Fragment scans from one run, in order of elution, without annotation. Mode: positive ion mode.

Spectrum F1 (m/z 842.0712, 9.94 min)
strong (>30%): 780.711 827.712
medium (5-30%): 481.429 495.445 507.443 521.456 549.493 563.507 573.494 599.502
weak (<5%): 509.462 523.472 535.467 545.457 571.471 575.509 577.526 809.703

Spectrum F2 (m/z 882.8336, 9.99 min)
strong (>30%): 561.488 818.727 880.744
medium (5-30%): 197.080 549.486 563.504 585.489 623.504 863.695 864.820 865.728
weak (<5%): 287.237 523.470 545.459 573.490 583.474 587.502 597.489

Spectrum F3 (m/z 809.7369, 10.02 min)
strong (>30%): 495.442 521.458 523.474 549.490 577.521
medium (5-30%): 551.507 809.736
weak (<5%): 59.062 183.174 211.205 237.220 239.236 247.240 265.253 313.274 493.428 605.555 794.724

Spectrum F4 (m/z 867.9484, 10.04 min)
strong (>30%): 853.730
medium (5-30%): 597.489 832.744
weak (<5%): 88.113 523.461 535.475 537.489 549.490 559.474 561.482 573.487 575.508 577.519 835.721

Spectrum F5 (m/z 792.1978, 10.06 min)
strong (>30%): 495.443
medium (5-30%): 183.171 477.221 575.505
weak (<5%): 130.161 184.073 413.247 413.267 495.292 495.375 495.475 495.482 519.461 549.487 734.662

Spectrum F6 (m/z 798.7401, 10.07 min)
strong (>30%): 495.437 798.733
medium (5-30%): 391.285 497.443 498.441 523.461 524.461 525.465 580.531 581.537 792.701
weak (<5%): 149.018 498.485 499.459 519.452 547.479 792.554 792.603

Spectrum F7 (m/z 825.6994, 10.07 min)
strong (>30%): 825.695
medium (5-30%): 521.456 523.472 547.472 549.487 575.504
weak (<5%): 519.438 543.438 545.454 569.455 571.471 577.519 597.487 603.536 625.513 823.063

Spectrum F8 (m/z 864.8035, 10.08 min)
strong (>30%): 561.490 563.503 599.504 601.521 858.758
medium (5-30%): 88.112 551.504 559.472 573.487 575.504 577.519 585.489 587.504 841.729
weak (<5%): 337.275 339.290 571.476 823.719

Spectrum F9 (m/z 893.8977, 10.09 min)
strong (>30%): 864.717
medium (5-30%): 561.490 577.522 599.504 858.748
weak (<5%): 88.112 549.489 551.507 559.472 563.500 573.488 575.504 585.491 587.492 601.519 605.548 841.728

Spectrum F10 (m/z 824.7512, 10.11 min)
strong (>30%): 547.472 575.503 824.754
medium (5-30%): 523.463 524.470 525.482 526.486 549.479 550.482 551.481 578.512 579.516
weak (<5%): 149.023 279.162 280.163 527.480 552.491 577.511

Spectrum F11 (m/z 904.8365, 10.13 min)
strong (>30%): 887.783 890.800
medium (5-30%): 102.128 577.519 579.531 884.777 904.829
weak (<5%): 74.097 88.113 575.506 587.499 589.520 603.538 605.557 617.510 867.741 873.752 891.244

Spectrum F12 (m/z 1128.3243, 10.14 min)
strong (>30%): 927.745 951.749
medium (5-30%): 934.782 1128.321
weak (<5%): 355.065 429.083 589.522 601.510 623.497 647.497 653.534 654.546 852.721 916.850 917.755

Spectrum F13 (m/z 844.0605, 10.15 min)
strong (>30%): 509.457 523.474 537.489 782.728
medium (5-30%): 481.424 495.443 551.504 565.522 782.571
weak (<5%): 184.073 225.219 239.238 547.472 579.548

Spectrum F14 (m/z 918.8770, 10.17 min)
strong (>30%): 916.831
medium (5-30%): 88.112 603.536 605.549 877.733 916.741
weak (<5%): 102.127 264.267 577.521 601.521 604.535 606.554 607.557 612.611 617.511 886.779 899.775 901.772

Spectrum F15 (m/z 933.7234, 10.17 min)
strong (>30%): 916.828 918.831
medium (5-30%): 603.535 605.551 606.558 607.559 851.715 918.709 919.720
weak (<5%): 575.506 601.516 604.537 619.526 877.729 899.761 899.800 901.772 933.710

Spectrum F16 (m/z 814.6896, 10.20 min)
strong (>30%): 509.457 535.471 549.487 808.742
medium (5-30%): 521.460 523.473 537.492 551.505 563.506 577.522 591.541 599.508 601.521 814.698
weak (<5%): 507.446 565.524 808.583 808.619

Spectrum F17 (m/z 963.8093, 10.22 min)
strong (>30%): 948.805 956.870 963.820
medium (5-30%): 59.063 601.519 627.534 649.522 651.541 675.538 931.779 956.771
weak (<5%): 575.503 599.506 603.537 625.529 878.729 903.762 943.851

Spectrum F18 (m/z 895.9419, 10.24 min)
strong (>30%): 839.713
medium (5-30%): 537.482 551.502 561.490 575.505 834.756
weak (<5%): 535.472 547.471 549.490 563.506 577.519 589.525 623.506

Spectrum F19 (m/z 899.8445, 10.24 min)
strong (>30%): 599.504 600.507 601.519 602.522 603.537 604.537 626.525 882.764
medium (5-30%): 261.222 263.237 339.291 575.506 576.509 597.491 598.494 625.521 864.756 896.924

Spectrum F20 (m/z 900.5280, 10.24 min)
strong (>30%): 599.505 600.509 601.514 602.524 603.528 604.541 883.769
medium (5-30%): 575.505 576.509 577.513 598.495 605.543 626.526 627.530 865.760 882.771
weak (<5%): 625.521 897.929

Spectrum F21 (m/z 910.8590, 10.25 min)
strong (>30%): 903.747
medium (5-30%): 589.521 623.505 892.853 893.762
weak (<5%): 287.238 563.502 577.519 591.539 599.500 601.519 611.505 612.610 613.521 621.489 625.520 637.517 828.712

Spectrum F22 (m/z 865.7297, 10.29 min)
strong (>30%): 860.776 865.734
medium (5-30%): 561.489 563.505 575.504 587.504 601.521 603.535
weak (<5%): 59.063 339.290 549.487 565.519 573.488 577.521 589.521 825.741 842.836 843.748

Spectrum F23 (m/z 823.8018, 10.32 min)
strong (>30%): 523.471 524.475 549.487 550.490 578.522
medium (5-30%): 369.352 522.460 551.502 552.507 577.518 606.553
weak (<5%): 239.235 521.456 580.538 605.550 688.608 806.735 821.129

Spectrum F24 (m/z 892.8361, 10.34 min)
strong (>30%): 886.784 889.798 892.827
medium (5-30%): 88.112 575.501 577.518 587.498 589.521 599.503 601.522 868.857
weak (<5%): 59.063 551.500 591.525 592.538 603.538 869.753 872.787

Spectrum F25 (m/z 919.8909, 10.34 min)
strong (>30%): 88.112 613.891 614.895 615.898 889.799 891.790
medium (5-30%): 886.780 892.824
weak (<5%): 89.116 575.501 577.522 589.517 601.519 612.895 616.903 868.851 892.717 892.756

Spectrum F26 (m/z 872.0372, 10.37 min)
strong (>30%): 853.730
medium (5-30%): 575.509 869.716 869.854
weak (<5%): 264.269 551.504 597.484 599.504

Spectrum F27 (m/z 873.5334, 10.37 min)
strong (>30%): 853.731
medium (5-30%): 551.504 575.501 576.508 577.519 599.506 600.508 601.520 856.748 869.709 869.852
weak (<5%): 313.276 552.504 573.495 574.498 597.484 871.757 871.869

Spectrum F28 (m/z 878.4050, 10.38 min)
strong (>30%): 576.509 577.513 578.517 579.523 580.528 581.533 603.528 604.531 605.535 853.730 873.781
medium (5-30%): 575.506 600.509 602.524 861.774 869.855 872.778 874.784

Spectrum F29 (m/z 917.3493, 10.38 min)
strong (>30%): 612.885 613.891 917.347
medium (5-30%): 611.881 614.897 878.804
weak (<5%): 576.511 577.514 578.518 579.525 580.532 581.534 603.530 604.534 605.538 610.934 877.805 914.425

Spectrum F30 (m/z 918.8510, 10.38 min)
strong (>30%): 613.894 614.897
medium (5-30%): 612.890 615.902 918.851
weak (<5%): 88.113 611.884 916.423

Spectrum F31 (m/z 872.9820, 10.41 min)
strong (>30%): 369.352
medium (5-30%): 575.505 599.503 601.519 714.623
weak (<5%): 147.117 161.131 175.148 203.178 215.180 233.226 243.211 257.228 259.241 287.276 573.488 577.516 855.740

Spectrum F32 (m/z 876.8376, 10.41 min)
strong (>30%): 575.504 576.507 577.512 578.522 579.526 601.521 602.523 603.526 859.771
medium (5-30%): 263.237 574.493 604.541 605.542 841.760 872.778 874.002
weak (<5%): 264.241 581.540

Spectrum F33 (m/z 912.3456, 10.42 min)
strong (>30%): 601.521 603.536 894.867
medium (5-30%): 264.268 575.503 577.520 591.536 599.505 605.551 607.854 608.861 609.869 610.872 613.518 614.624 627.536 883.781 895.782

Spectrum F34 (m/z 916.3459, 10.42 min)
strong (>30%): 611.881 612.887 916.342
medium (5-30%): 613.894
weak (<5%): 59.063 610.876 614.897 897.882 913.425

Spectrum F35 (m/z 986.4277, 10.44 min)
strong (>30%): 970.884
medium (5-30%): 941.828 958.871 986.424
weak (<5%): 88.113 102.128 916.351 970.730

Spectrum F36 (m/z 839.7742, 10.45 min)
strong (>30%): 537.490 563.505 577.521 836.774 839.782
medium (5-30%): 549.490 551.501 565.514 566.514 579.531 591.537
weak (<5%): 523.471 535.473 538.494 539.494 540.500 564.508 580.529

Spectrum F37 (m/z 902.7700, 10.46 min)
strong (>30%): 600.508 601.515 602.523 603.528 604.539 605.543 885.785
medium (5-30%): 577.518 578.524 579.527 599.504 606.556 607.558 628.541 629.544 867.776 899.931
weak (<5%): 627.535

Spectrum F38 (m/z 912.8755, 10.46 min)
strong (>30%): 591.535 602.525 603.530 604.541 605.545 894.867 902.813
medium (5-30%): 264.268 600.509 601.515 613.520 614.624 625.521 628.537 629.544 632.633 885.781 895.778

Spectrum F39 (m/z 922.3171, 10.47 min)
strong (>30%): 894.865 912.806
medium (5-30%): 591.536 613.522 614.626 625.521 895.779 913.323 922.305
weak (<5%): 88.112 264.268 565.520 577.521 601.518 609.873 615.539 630.618 830.730

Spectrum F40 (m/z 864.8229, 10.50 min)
strong (>30%): 563.504 565.518 575.506 577.520 589.522 862.790
medium (5-30%): 561.490 564.510 579.527 590.519 591.530 603.537 605.543
weak (<5%): 549.486 551.505 566.522 567.526 576.508

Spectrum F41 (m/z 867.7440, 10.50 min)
strong (>30%): 862.788 864.798 867.752
medium (5-30%): 563.503 564.507 565.510 566.524 567.526 575.508 577.516 579.527 589.518 590.522 591.533 603.534 605.545
weak (<5%): 576.510 578.521

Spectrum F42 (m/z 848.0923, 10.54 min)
strong (>30%): 551.506 824.770 829.731
medium (5-30%): 523.473 579.536
weak (<5%): 239.238 549.492 573.474 575.503 577.509 607.585 824.837

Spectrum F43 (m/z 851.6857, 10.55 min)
strong (>30%): 551.503 552.506 577.519 578.523
medium (5-30%): 549.489 550.493 579.536 580.535 606.557 834.767
weak (<5%): 239.236 240.240 265.253 313.274 576.684 605.551 829.732 849.078

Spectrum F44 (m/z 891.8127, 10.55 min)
strong (>30%): 551.508 552.510 577.523 578.526 891.819
medium (5-30%): 550.495 606.553
weak (<5%): 59.062 239.238 240.241 265.252 266.257 313.276 549.486 579.536 580.535 605.550 851.800

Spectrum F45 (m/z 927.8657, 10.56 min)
strong (>30%): 605.553 606.556 626.525 628.540 910.800 920.868
medium (5-30%): 203.179 269.227 287.238 288.241 339.290 341.307 578.524 604.540 625.522 627.537 654.555 891.819

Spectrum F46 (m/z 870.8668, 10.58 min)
strong (>30%): 369.352
medium (5-30%): 161.132 666.619 870.867
weak (<5%): 147.116 175.148 203.178 215.179 229.195 233.227 243.210 247.240 257.227 259.240 264.267 273.256 287.272 614.619

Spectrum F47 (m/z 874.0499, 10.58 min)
strong (>30%): 369.351 870.755 870.856
medium (5-30%): 264.268 575.499 577.517 601.522 614.624 666.619
weak (<5%): 243.207 257.227 259.242 287.268 313.289 573.491 576.513 599.508 871.739

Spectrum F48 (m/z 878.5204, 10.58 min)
strong (>30%): 577.518 578.522 579.526 603.536 604.539 605.542
medium (5-30%): 575.505 576.508 580.538 581.541 861.785
weak (<5%): 239.236 265.252 266.256 339.290 606.556 607.558 876.009

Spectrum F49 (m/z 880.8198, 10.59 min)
strong (>30%): 578.524 579.527 604.540 605.543 880.816
medium (5-30%): 576.507 577.517 580.531 581.536 603.537 606.546 607.548 878.812
weak (<5%): 265.252 266.256 575.508 582.547 583.549

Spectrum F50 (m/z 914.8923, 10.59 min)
strong (>30%): 881.762 896.882 897.737
medium (5-30%): 264.269 614.624 897.883
weak (<5%): 577.521 591.538 593.561 599.503 601.520 603.535 615.532 615.626 617.551 625.517 627.532 634.649

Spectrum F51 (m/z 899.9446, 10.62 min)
strong (>30%): 551.505 565.520 838.790
medium (5-30%): 537.485 579.534
weak (<5%): 239.233 523.471 593.550 599.508 600.508 601.524 602.538 882.760

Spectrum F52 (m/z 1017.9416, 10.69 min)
strong (>30%): 369.352 672.579 1017.940
weak (<5%): 147.116 161.132 233.226 243.211 257.225 259.242 287.272 303.230 304.234 647.576 649.594 729.656 737.700

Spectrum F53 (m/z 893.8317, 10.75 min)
strong (>30%): 577.520 579.535 605.552 893.831
weak (<5%): 59.062 239.238 265.253 267.268 313.276 341.303 551.505 578.529 593.550 594.553 603.622 607.562 620.575 878.827

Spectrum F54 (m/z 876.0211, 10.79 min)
strong (>30%): 301.139 577.520 579.536
medium (5-30%): 383.368 575.504 576.505 578.516 601.518 602.521 603.538
weak (<5%): 239.239 265.252 579.294 604.531 858.758

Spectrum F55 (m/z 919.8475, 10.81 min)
strong (>30%): 899.769 919.848
medium (5-30%): 59.063 620.568 883.778
weak (<5%): 578.523 591.540 592.540 600.510 601.523 602.523 603.531 604.539 619.569 631.568 632.573 646.586 882.767

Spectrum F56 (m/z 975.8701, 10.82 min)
strong (>30%): 919.844 948.892
medium (5-30%): 88.112 948.773
weak (<5%): 89.071 89.115 579.538 580.538 603.535 605.549 620.566 874.776 883.779 899.758 909.787

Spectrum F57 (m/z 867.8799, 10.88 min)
strong (>30%): 579.535 580.538
weak (<5%): 253.253 254.256 565.516 566.523 577.692 578.693 593.547 594.554 865.054

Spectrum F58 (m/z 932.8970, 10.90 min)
strong (>30%): 603.536 633.581 871.778 887.756
medium (5-30%): 601.519 602.524 604.540 605.548 631.565 632.574 634.590 635.598 659.596
weak (<5%): 575.508 577.519 608.573 630.560 915.836

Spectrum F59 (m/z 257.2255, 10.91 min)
strong (>30%): 131.082 161.130 173.129 243.214 257.228
medium (5-30%): 119.085 121.109 133.104 145.100 147.114 147.121 149.131 163.145 175.145 187.152 203.174 240.158 243.127

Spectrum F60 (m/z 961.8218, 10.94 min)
strong (>30%): 369.353 563.542 961.827
medium (5-30%): 537.523 577.519 651.610 836.803
weak (<5%): 363.329 549.495 551.509 565.555 591.569 642.627 819.772 819.800 836.614 836.697 944.797

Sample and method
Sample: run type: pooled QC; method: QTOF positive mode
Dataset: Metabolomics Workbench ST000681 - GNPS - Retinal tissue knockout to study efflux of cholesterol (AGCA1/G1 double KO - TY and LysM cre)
